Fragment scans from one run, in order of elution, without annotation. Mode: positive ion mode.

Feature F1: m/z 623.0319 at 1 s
mz,intensity
289.9320,5
331.9442,8
333.9384,4
351.9519,7
393.9635,15
413.9704,10
415.9686,11
455.9830,14
457.9786,4
475.9901,15
477.9865,28
540.0050,73
541.0073,9
558.0142,22
623.0322,100

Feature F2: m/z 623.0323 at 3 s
mz,intensity
289.9312,5
331.9444,7
351.9517,6
393.9635,16
413.9708,10
415.9663,10
455.9832,15
457.9793,4
475.9903,16
477.9862,30
478.9836,4
540.0038,80
541.0064,8
558.0159,27
623.0319,100

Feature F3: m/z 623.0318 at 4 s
mz,intensity
289.9300,5
331.9444,8
351.9502,6
353.9444,4
393.9628,14
413.9704,11
415.9655,9
455.9826,15
457.9776,5
475.9888,17
477.9847,32
478.9830,3
540.0043,72
541.0061,10
558.0145,24
623.0326,100

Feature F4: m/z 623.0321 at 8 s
mz,intensity
289.9306,4
331.9436,8
351.9522,6
353.9459,4
393.9632,16
413.9703,11
415.9677,8
455.9829,13
475.9901,15
477.9854,24
478.9800,4
540.0042,79
541.0061,8
558.0142,27
623.0314,100

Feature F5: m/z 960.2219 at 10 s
mz,intensity
339.1825,56
340.1888,14
341.1983,25
342.1975,3
343.1816,2
343.2134,3
357.1979,11
644.0115,100
645.0120,15

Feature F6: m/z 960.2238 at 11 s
mz,intensity
80.9131,2
140.0432,2
158.9398,2
339.1835,69
340.1867,23
341.1982,20
342.2020,3
343.2217,4
357.1963,9
358.1961,2
359.2028,3
644.0120,100
645.0125,22

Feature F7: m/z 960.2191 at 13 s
mz,intensity
158.9392,4
226.9312,2
337.1662,2
339.1832,45
340.1914,18
341.1973,19
342.2022,2
343.2108,4
344.2169,3
357.1942,9
358.1932,3
617.7783,2
644.0114,100
645.0153,18
646.0186,3

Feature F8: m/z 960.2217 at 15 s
mz,intensity
339.1829,66
340.1887,8
341.1957,24
342.2130,3
343.1793,5
357.1926,18
644.0127,100
645.0140,21

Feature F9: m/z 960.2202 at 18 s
mz,intensity
80.9139,3
226.9321,2
325.2024,3
337.1574,2
339.1830,63
340.1869,9
341.1964,15
342.1987,3
343.2130,6
357.1951,11
358.1987,2
622.0198,2
644.0106,100
645.0195,9
646.0135,5

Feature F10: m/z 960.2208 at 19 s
mz,intensity
226.9345,3
339.1839,52
340.1869,12
341.1964,14
342.2054,5
357.1903,9
568.7714,2
644.0117,100
645.0137,13
646.0105,2

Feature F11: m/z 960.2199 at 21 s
mz,intensity
337.1698,3
339.1832,62
340.1856,8
341.1991,25
342.1996,2
343.1724,3
343.2108,7
344.2230,3
357.1985,7
644.0093,100
645.0146,8
760.7448,2

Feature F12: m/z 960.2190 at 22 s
mz,intensity
226.9314,3
338.1727,3
339.1831,53
340.1897,14
341.1985,24
342.2025,4
343.2143,6
344.2169,3
357.1977,10
358.1903,2
644.0129,100
645.0105,9

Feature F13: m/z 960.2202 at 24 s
mz,intensity
90.9440,3
158.9434,2
325.2040,3
339.1400,2
339.1839,68
340.1880,14
341.2002,18
342.2018,2
343.2129,6
357.1965,10
644.0115,100
645.0150,23

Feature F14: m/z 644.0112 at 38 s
mz,intensity
90.9449,4
300.9185,5
325.2073,7
327.1770,7
327.2233,23
328.2276,5
339.1835,16
341.2012,13
343.1964,4
379.8562,4
396.8777,4
644.0123,100

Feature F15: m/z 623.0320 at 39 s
mz,intensity
289.9294,4
331.9429,8
351.9517,5
393.9639,15
413.9717,10
415.9657,10
455.9828,14
457.9797,5
475.9905,15
477.9852,28
540.0041,80
541.0060,9
558.0151,26
559.0172,4
623.0316,100

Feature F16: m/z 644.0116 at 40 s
mz,intensity
160.9860,4
325.2007,15
326.2204,6
327.2143,22
336.9661,4
339.1853,16
341.2145,6
343.2177,5
468.7904,7
644.0094,100

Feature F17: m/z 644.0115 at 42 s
mz,intensity
293.0857,5
304.9124,5
325.2002,13
327.2180,14
330.1301,8
339.1831,11
341.1984,10
342.2065,6
343.2128,7
454.8496,8
483.8458,5
644.0099,100

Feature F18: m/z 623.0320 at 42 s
mz,intensity
331.9441,7
351.9517,5
393.9631,14
413.9709,10
415.9660,9
455.9842,14
457.9780,5
475.9890,16
477.9854,27
540.0043,83
541.0066,10
558.0159,25
623.0322,100

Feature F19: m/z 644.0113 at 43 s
mz,intensity
325.2048,17
326.2107,5
327.2195,26
339.1812,7
340.1930,5
341.1965,6
343.2120,8
387.1743,4
396.8366,6
398.9402,4
434.8606,5
494.8231,4
514.7914,4
602.0186,10
644.0092,100

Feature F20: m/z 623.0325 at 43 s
mz,intensity
289.9313,5
331.9438,9
351.9509,5
393.9638,14
413.9708,10
415.9653,10
455.9823,12
457.9805,4
475.9898,14
477.9864,26
478.9792,3
540.0039,76
541.0074,8
558.0159,24
623.0322,100

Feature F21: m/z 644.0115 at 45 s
mz,intensity
325.2044,24
327.2209,26
329.1985,7
339.1818,22
341.1938,10
437.0970,5
552.8201,6
602.0359,10
644.0119,100

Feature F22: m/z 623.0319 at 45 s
mz,intensity
289.9283,5
331.9431,8
351.9509,6
393.9633,15
413.9713,9
415.9665,11
455.9812,12
457.9782,4
475.9891,15
477.9853,28
478.9844,4
540.0045,75
541.0060,9
558.0151,24
623.0319,100

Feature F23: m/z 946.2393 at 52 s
mz,intensity
90.9440,4
323.1883,8
325.2053,28
326.2145,9
327.1790,13
327.2162,15
644.0115,100
645.0166,14
646.0176,5
771.7037,4

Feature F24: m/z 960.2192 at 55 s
mz,intensity
80.9128,2
90.9437,3
288.9161,2
325.2058,3
339.1833,74
340.1900,9
341.1988,24
343.1784,2
343.2186,4
357.1914,8
358.1887,4
614.7910,2
644.0131,100
645.0117,15
646.0173,4

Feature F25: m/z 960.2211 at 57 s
mz,intensity
325.2018,3
337.1648,4
339.1829,64
340.1555,2
340.1895,18
341.1620,3
341.1992,18
342.2060,6
343.2144,5
357.1968,9
358.1992,7
644.0117,100
645.0111,11
646.0063,3

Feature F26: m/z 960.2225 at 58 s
mz,intensity
338.1729,2
339.1832,57
340.1870,20
341.1981,19
342.2050,3
343.2152,2
357.1952,13
644.0089,100
645.0074,11
646.0184,2
913.0480,3

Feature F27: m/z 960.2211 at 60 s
mz,intensity
337.1664,3
339.1832,62
340.1850,11
341.1634,2
341.1990,25
342.2022,7
343.2115,3
349.9033,2
355.1770,3
357.2009,9
644.0118,100
645.0173,19
655.7396,3

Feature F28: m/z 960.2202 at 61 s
mz,intensity
323.1961,3
337.1649,4
339.1834,47
340.1858,16
341.1994,24
342.2018,5
343.1880,3
343.2154,4
357.1961,9
358.1982,3
644.0126,100
645.0262,9
646.0295,2
832.6682,2

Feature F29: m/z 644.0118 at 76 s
mz,intensity
318.8689,6
323.1768,5
325.2067,15
327.1857,7
327.2187,14
328.2210,5
329.1198,5
329.2003,7
339.1899,17
340.1845,5
341.2058,10
343.1846,7
343.2143,6
486.7661,5
498.7683,6
602.0207,8
603.0174,5
644.0102,100

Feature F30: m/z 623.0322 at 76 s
mz,intensity
289.9297,5
290.9137,4
331.9442,7
351.9508,6
393.9635,18
413.9725,11
415.9651,10
455.9832,13
457.9793,5
475.9899,17
477.9857,32
478.9835,4
540.0046,81
541.0064,11
558.0150,25
623.0314,100

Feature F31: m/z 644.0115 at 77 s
mz,intensity
304.8975,4
325.2027,12
326.2046,9
327.2203,31
339.1809,12
340.1733,5
341.1987,9
434.8067,4
446.8085,4
602.0187,10
644.0118,100

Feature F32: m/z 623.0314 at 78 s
mz,intensity
289.9315,4
331.9442,9
351.9513,6
393.9638,14
413.9708,9
415.9667,10
455.9840,13
457.9809,5
475.9903,14
477.9860,29
540.0043,72
541.0071,9
558.0170,25
623.0326,100

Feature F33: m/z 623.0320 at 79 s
mz,intensity
289.9300,5
331.9437,10
351.9519,7
353.9461,4
393.9633,14
413.9698,11
415.9652,11
455.9819,14
457.9769,4
475.9908,18
477.9855,29
540.0040,82
541.0066,10
558.0153,25
623.0316,100

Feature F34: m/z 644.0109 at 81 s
mz,intensity
304.9047,5
325.2034,17
326.2034,5
327.1792,10
327.2184,30
339.1776,9
341.2015,11
355.2015,6
357.1869,9
489.8379,6
644.0090,100

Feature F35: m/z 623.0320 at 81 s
mz,intensity
289.9310,4
331.9440,7
351.9503,6
393.9636,17
413.9706,11
415.9662,11
455.9827,14
475.9897,15
477.9857,26
540.0039,73
541.0070,9
558.0156,22
623.0319,100

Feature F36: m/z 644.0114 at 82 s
mz,intensity
325.2021,23
326.2080,11
327.2181,26
328.2220,6
339.1906,5
340.1866,5
343.2168,6
402.8623,6
424.8499,6
641.0013,8
644.0124,100

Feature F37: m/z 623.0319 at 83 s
mz,intensity
289.9304,4
331.9447,7
351.9517,5
393.9642,15
413.9704,10
415.9672,10
455.9815,13
457.9787,4
475.9894,16
477.9855,27
478.9849,4
540.0042,74
541.0068,8
558.0159,23
623.0314,100

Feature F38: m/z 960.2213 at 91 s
mz,intensity
339.1842,47
340.1881,14
341.1944,16
342.2032,4
343.1852,2
343.2181,5
357.1969,11
358.1953,4
644.0117,100
645.0130,16
646.0189,4

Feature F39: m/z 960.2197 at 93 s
mz,intensity
334.2223,5
337.1763,3
339.1812,49
340.1863,19
341.1987,24
342.2009,4
343.2188,6
357.1967,11
538.8796,2
644.0107,100
645.0092,20
646.0029,3
826.6082,2
842.6651,3

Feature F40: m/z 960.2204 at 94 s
mz,intensity
226.9348,4
327.2192,2
337.1642,3
339.1842,55
340.1848,18
341.1977,22
343.2202,4
357.1972,9
358.1985,3
359.2092,3
375.2142,2
644.0106,100
645.0152,14
646.0358,3
844.1380,3

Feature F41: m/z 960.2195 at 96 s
mz,intensity
288.9093,2
339.1846,50
340.1898,18
341.2003,20
342.1923,4
343.2136,6
357.1942,14
644.0117,100
645.0148,17

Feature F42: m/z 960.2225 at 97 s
mz,intensity
80.9155,2
325.2006,3
337.1650,5
339.1834,69
340.1866,11
341.1996,19
342.2004,6
343.2174,6
357.1960,5
358.1999,5
380.2053,2
644.0132,100
645.0124,13

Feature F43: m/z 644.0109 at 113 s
mz,intensity
311.1818,6
325.2028,8
327.1739,6
327.2271,14
328.2224,7
329.2216,14
339.1877,13
340.1873,9
341.1990,13
342.2011,7
343.2180,11
602.0175,5
644.0102,100

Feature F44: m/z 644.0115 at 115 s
mz,intensity
132.9620,5
300.8958,6
325.1983,16
326.2068,7
327.2186,30
328.2203,13
339.1860,7
341.1982,10
394.1451,5
468.3525,5
518.7997,5
644.0089,100

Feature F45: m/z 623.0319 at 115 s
mz,intensity
289.9309,4
331.9437,7
351.9497,5
353.9468,4
393.9633,15
413.9706,10
415.9657,10
455.9817,12
457.9793,5
475.9893,15
477.9862,28
540.0042,86
541.0063,8
558.0144,25
623.0312,100

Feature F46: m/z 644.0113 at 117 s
mz,intensity
325.1987,14
326.2089,7
327.2163,17
330.2303,5
339.1821,12
341.2006,8
342.2024,8
426.8988,5
448.8292,5
454.8500,5
478.8845,6
602.0259,7
603.0195,8
644.0118,100

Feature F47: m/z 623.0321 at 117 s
mz,intensity
289.9318,5
331.9443,8
351.9513,5
373.9583,4
393.9633,18
395.9584,4
413.9709,10
415.9666,10
455.9829,14
457.9780,6
475.9901,15
477.9856,28
540.0038,77
541.0079,9
558.0150,25
623.0315,100

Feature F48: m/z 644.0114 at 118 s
mz,intensity
82.9864,4
226.9312,5
325.2024,16
327.2180,12
328.2213,15
339.1860,7
341.1956,14
372.8990,8
387.1927,5
602.0126,8
644.0100,100

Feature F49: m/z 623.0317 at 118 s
mz,intensity
289.9296,6
331.9427,9
351.9519,7
353.9448,4
373.9571,4
393.9624,16
413.9714,9
415.9669,11
455.9832,15
457.9792,4
475.9894,17
477.9847,28
540.0040,81
541.0065,9
558.0150,26
623.0316,100

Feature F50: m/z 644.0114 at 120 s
mz,intensity
325.2047,7
326.2054,4
327.2169,18
329.1974,8
339.1850,11
341.2002,14
343.2169,5
416.9005,4
448.7958,5
644.0100,100

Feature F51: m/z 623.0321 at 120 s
mz,intensity
289.9296,4
331.9437,7
351.9504,5
393.9635,14
413.9701,10
415.9673,8
455.9827,12
457.9759,4
475.9908,14
477.9856,26
540.0039,69
541.0093,8
558.0157,21
623.0316,100

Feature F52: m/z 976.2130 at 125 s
mz,intensity
325.1948,7
353.1560,7
355.1759,29
356.1792,10
357.1944,34
359.2090,16
359.2482,7
588.7140,5
644.0103,100
645.0167,15
771.1497,6

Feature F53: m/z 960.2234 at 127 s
mz,intensity
226.9343,2
337.1631,3
339.1828,62
340.1829,13
341.2003,29
342.2052,9
343.2076,7
355.1802,2
357.1961,16
358.1953,2
592.6463,2
613.7612,2
644.0117,100
645.0180,11
646.0054,2
754.6249,2

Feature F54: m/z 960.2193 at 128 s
mz,intensity
204.9657,3
337.1111,2
337.1601,3
339.1843,57
340.1874,18
341.1964,24
342.2032,6
343.1774,3
343.2134,12
357.1954,15
358.1952,6
644.0103,100
645.0070,13
646.0227,3

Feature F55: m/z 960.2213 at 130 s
mz,intensity
90.9441,4
337.1710,3
339.1836,68
340.1873,25
341.1572,3
341.2007,33
342.1967,7
343.2159,5
357.1955,19
618.6795,2
644.0118,100
645.0130,15
646.0129,3
718.5811,3
786.7592,2

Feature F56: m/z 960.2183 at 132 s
mz,intensity
158.9402,2
204.0419,3
339.1838,64
340.1880,11
341.1972,25
342.2014,7
343.2198,7
357.1981,14
358.1908,3
369.1949,2
644.0122,100
645.0148,16
646.0157,6

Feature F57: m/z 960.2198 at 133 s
mz,intensity
82.9119,2
90.9434,2
226.9329,3
297.2096,4
337.1673,4
339.1835,51
340.1881,11
341.1996,19
342.2021,5
343.2161,6
357.1934,10
644.0112,100
645.0140,13
854.6585,3

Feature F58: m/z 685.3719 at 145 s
mz,intensity
189.0656,1
257.1019,1
339.1833,4
341.1573,1
341.1919,2
353.1610,2
355.2155,2
357.1988,2
369.1598,34
370.1657,4
371.1746,5
387.1761,1
552.7905,1
685.3712,100

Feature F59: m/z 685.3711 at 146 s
mz,intensity
173.0353,1
337.1727,1
339.1886,3
341.2000,2
353.1876,1
354.1784,1
369.1592,24
370.1638,4
371.1695,4
385.2238,1
387.1753,1
414.8870,1
560.7480,1
561.7802,1
685.3696,100

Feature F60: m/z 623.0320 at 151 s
mz,intensity
331.9452,7
351.9514,7
393.9638,16
413.9712,9
415.9659,9
455.9828,14
457.9826,5
475.9898,16
477.9857,30
478.9862,4
540.0045,73
541.0052,9
558.0145,24
623.0319,100

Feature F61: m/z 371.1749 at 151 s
mz,intensity
134.0084,7
173.0302,6
188.8989,5
204.9498,4
224.9282,5
241.1073,7
247.9208,8
257.0997,7
289.9248,5
307.8756,5
309.1692,5
312.9195,6
325.1291,100
326.1333,24
339.1493,18
369.1624,22
369.1940,11
371.1746,28

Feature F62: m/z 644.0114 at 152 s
mz,intensity
90.9410,6
216.8893,7
323.1888,6
325.1504,13
325.1978,16
327.2233,14
329.1870,6
331.1388,6
339.1816,13
340.1943,7
341.1942,10
464.8730,6
573.5778,6
602.0131,9
644.0107,100

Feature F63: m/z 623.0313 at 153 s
mz,intensity
289.9315,4
331.9432,9
351.9500,6
353.9447,4
393.9648,15
413.9704,10
415.9654,9
455.9814,13
457.9784,4
475.9903,15
477.9862,30
540.0040,79
541.0064,9
558.0159,24
623.0316,100

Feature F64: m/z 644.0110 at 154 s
mz,intensity
132.9573,6
325.1975,16
327.2195,16
328.1843,6
328.2182,5
329.2028,13
341.1933,8
426.7748,5
448.8329,5
644.0135,100

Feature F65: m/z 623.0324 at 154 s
mz,intensity
289.9312,6
331.9434,7
351.9519,5
393.9636,17
413.9708,10
415.9664,10
455.9847,13
457.9776,5
475.9894,15
477.9858,30
540.0041,75
541.0068,9
558.0156,28
623.0317,100

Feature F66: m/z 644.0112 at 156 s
mz,intensity
325.2054,15
326.2060,6
327.2167,36
328.2272,7
339.1841,16
341.1959,9
357.2113,9
358.2016,5
460.8365,6
502.8733,5
602.0320,9
622.0499,6
644.0137,100

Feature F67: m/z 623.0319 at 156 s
mz,intensity
269.9229,4
289.9303,5
331.9433,9
351.9503,6
393.9640,16
413.9713,11
415.9660,12
455.9814,15
457.9781,5
475.9910,16
477.9853,30
540.0035,79
541.0071,9
558.0146,26
623.0313,100

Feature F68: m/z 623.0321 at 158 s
mz,intensity
289.9294,4
331.9440,8
351.9523,7
393.9636,15
413.9707,10
415.9637,12
455.9822,14
457.9803,5
475.9903,17
477.9860,30
540.0045,79
541.0068,10
558.0145,24
623.0320,100

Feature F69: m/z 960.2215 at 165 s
mz,intensity
90.9443,3
204.0406,3
337.1650,5
339.1845,58
340.1888,10
341.1965,13
342.1989,7
343.1777,3
343.2158,5
357.1927,13
644.0132,100
645.0151,18
646.0129,4

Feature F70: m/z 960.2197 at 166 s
mz,intensity
226.9360,4
325.1327,3
335.1891,5
339.1817,41
340.1914,11
341.1998,23
342.1972,3
343.2108,8
357.1945,15
372.1720,4
597.7637,3
644.0107,100
645.0129,8
646.0243,3

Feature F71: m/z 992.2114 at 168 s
mz,intensity
327.2203,5
340.3442,4
369.1602,11
371.0115,5
371.1714,19
372.1870,7
372.2122,7
373.1961,7
374.1928,4
375.2018,5
644.0121,100
645.0128,8
646.0050,4
672.7812,4
728.7001,5

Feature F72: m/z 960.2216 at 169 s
mz,intensity
158.9385,5
249.0929,4
339.1829,58
340.1856,9
341.1607,3
341.1980,29
342.2059,7
343.2202,12
357.1956,12
359.1997,5
562.8394,3
644.0122,100
645.0183,16

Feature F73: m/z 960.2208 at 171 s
mz,intensity
90.9427,4
226.9353,3
288.9144,5
325.2072,5
339.1431,5
339.1819,54
340.1869,14
341.1472,3
341.1971,23
342.2021,6
343.2123,6
357.1959,9
358.2067,4
456.8236,3
644.0107,100
645.0178,15
646.0065,6
751.7354,3

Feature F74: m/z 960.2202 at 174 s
mz,intensity
90.9435,4
226.9352,6
325.2008,5
337.1681,3
339.1835,70
340.1868,10
341.2011,21
342.1991,5
343.2122,5
357.1922,10
359.2090,4
583.0485,4
644.0137,100
645.0156,15
646.0274,4
883.5861,4

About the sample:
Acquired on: maXis
Material: cembrane diterpene reference compounds
Run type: standard
Method: C18 reverse phase, ESI positive, maXis
Extract: dichloromethane-methanol (1:1)
Title: Sarcophyton coral samples from Palau
